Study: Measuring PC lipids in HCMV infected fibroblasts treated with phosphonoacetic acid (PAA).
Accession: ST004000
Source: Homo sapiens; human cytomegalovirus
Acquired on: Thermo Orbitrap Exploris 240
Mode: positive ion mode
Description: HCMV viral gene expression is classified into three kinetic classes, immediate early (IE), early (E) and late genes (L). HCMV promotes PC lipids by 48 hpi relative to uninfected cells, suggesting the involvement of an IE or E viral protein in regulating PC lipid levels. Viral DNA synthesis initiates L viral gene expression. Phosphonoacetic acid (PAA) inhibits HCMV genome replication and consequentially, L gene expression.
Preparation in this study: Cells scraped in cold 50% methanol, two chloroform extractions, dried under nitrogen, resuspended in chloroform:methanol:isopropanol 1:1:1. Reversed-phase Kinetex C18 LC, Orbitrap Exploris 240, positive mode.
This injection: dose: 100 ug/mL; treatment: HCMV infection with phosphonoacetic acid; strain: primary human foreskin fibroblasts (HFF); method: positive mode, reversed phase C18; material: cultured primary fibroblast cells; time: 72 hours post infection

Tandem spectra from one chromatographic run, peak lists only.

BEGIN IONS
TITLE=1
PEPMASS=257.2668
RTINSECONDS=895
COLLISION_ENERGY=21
52.9627 1
94.9619 1
129.0985 1
160.8417 1
195.0131 2
196.0052 1
197.8184 1
257.2668 100
END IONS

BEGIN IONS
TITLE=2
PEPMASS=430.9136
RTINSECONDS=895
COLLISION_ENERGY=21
60.0808 10
64.9775 11
98.9841 7
158.9639 100
430.9137 14
END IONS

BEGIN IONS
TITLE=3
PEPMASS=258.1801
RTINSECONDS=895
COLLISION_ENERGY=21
102.0308 3
184.0011 3
196.0053 10
258.1792 100
END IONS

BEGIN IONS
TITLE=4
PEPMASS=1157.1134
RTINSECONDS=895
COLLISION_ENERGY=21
196.1140 77
275.8621 76
275.8819 79
293.1250 89
344.8090 91
379.7235 85
410.2895 98
493.1845 100
END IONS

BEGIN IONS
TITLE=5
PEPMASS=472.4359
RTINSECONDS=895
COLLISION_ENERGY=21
80.8702 67
102.1276 100
156.8560 67
158.1575 71
180.8940 76
386.8735 70
END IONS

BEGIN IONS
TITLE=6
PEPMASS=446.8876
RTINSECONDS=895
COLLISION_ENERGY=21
103.1375 35
149.0235 64
174.9384 100
187.8207 30
267.1163 31
270.2025 31
272.8424 27
317.1215 31
END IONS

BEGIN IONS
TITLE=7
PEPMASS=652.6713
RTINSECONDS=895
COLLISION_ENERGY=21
68.9466 15
70.0219 15
81.0323 16
88.1121 100
120.1145 16
163.2106 16
280.9019 17
330.1303 16
406.7135 16
457.7277 22
END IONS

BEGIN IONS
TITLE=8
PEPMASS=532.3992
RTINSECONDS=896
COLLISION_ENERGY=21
69.9461 23
81.3174 26
102.3259 22
103.2014 24
110.1773 24
135.3358 26
142.1227 100
189.6170 23
237.8274 26
240.6296 26
END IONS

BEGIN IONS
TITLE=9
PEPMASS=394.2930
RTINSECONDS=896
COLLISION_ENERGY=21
88.4464 35
146.5621 36
171.2493 38
209.1173 100
292.5030 33
377.5305 32
394.2979 40
END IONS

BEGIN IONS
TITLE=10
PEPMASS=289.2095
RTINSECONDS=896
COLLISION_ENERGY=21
76.0483 11
88.1120 100
127.0895 10
285.2897 11
END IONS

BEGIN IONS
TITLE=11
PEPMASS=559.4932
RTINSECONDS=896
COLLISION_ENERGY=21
437.9030 60
517.4465 100
536.4926 70
END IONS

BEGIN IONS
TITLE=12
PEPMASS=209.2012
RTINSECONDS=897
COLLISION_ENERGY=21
149.0232 4
167.0340 1
209.2010 100
END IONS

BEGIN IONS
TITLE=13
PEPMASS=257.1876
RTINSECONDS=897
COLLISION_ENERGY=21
81.8861 1
97.1040 1
178.8223 1
195.0129 4
196.0046 1
197.9606 1
250.1054 1
257.1874 100
END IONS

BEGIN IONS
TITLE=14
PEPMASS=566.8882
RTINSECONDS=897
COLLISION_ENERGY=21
158.9642 69
282.2796 80
282.2987 52
283.2836 55
300.3081 53
310.3106 48
310.3307 45
311.3149 89
327.3379 41
430.9135 100
END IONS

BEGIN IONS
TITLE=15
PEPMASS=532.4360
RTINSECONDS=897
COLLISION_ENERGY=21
65.0830 19
131.1460 21
142.1225 100
314.0483 24
395.2190 23
478.0472 23
END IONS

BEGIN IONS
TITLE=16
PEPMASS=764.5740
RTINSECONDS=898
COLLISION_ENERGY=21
102.1276 100
764.5735 39
END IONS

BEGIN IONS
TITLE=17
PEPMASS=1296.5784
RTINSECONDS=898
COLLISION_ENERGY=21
203.0855 100
310.1313 21
729.2743 23
731.9730 21
END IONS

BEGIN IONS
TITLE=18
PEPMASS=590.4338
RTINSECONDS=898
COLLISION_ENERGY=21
102.1276 100
118.0590 16
159.0346 13
196.0875 14
294.9473 13
363.8444 13
395.0292 17
449.2586 12
547.6652 13
590.4295 27
END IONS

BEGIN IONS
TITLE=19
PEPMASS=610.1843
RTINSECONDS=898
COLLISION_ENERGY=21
73.0469 10
75.0084 9
221.0844 14
276.2790 9
281.0518 9
355.0699 75
441.9789 11
476.8310 9
537.5338 23
610.1830 100
END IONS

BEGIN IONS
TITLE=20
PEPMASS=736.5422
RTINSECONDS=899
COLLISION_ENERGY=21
78.9197 3
88.1120 3
160.0698 3
265.0394 3
375.8486 3
495.2649 4
551.3279 9
607.3931 7
663.4553 17
736.5422 100
END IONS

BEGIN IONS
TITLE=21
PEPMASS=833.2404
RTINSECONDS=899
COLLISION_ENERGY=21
103.1073 49
172.1699 100
244.8770 43
355.0699 74
360.7298 40
437.6542 42
603.5368 39
714.7225 43
747.4896 85
779.6262 43
END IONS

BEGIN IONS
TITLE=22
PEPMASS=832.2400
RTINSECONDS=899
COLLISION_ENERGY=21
170.1539 9
221.0850 14
239.0947 11
281.0510 8
299.0623 20
341.0173 9
355.0697 52
359.0281 6
429.0879 10
832.2391 100
END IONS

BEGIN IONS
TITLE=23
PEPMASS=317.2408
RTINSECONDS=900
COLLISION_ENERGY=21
71.0539 9
102.1276 100
180.7798 11
312.1977 9
END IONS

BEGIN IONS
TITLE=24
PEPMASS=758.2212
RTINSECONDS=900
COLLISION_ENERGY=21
149.0451 7
221.0845 7
281.0512 15
299.0612 26
355.0697 10
359.0292 14
415.0359 16
429.0875 11
503.1100 11
758.2219 100
END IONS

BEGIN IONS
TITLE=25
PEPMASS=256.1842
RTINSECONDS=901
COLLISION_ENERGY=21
88.0757 1
125.1073 1
157.0793 1
194.0092 4
256.1841 100
END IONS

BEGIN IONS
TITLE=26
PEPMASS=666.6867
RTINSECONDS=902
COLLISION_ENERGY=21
90.0832 6
102.1277 100
109.0193 6
301.3516 6
347.7831 6
442.9912 6
484.5087 6
565.5665 19
629.4877 7
666.6874 19
END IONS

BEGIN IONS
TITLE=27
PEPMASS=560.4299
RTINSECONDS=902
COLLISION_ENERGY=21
121.1537 41
151.8629 44
158.9643 100
170.1540 87
197.2051 36
234.1028 36
365.0673 36
490.9724 36
END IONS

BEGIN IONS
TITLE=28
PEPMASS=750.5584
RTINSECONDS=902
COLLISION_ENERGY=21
88.1120 100
750.5581 51
END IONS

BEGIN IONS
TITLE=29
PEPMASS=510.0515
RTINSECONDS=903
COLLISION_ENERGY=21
55.4793 86
56.6938 90
59.3842 89
89.8304 93
96.0358 83
126.3865 90
156.7763 76
341.3970 92
478.6735 100
END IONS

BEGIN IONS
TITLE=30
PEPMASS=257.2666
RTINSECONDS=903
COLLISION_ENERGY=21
147.9470 1
191.0961 1
194.0094 1
195.0126 2
196.0047 1
257.2668 100
END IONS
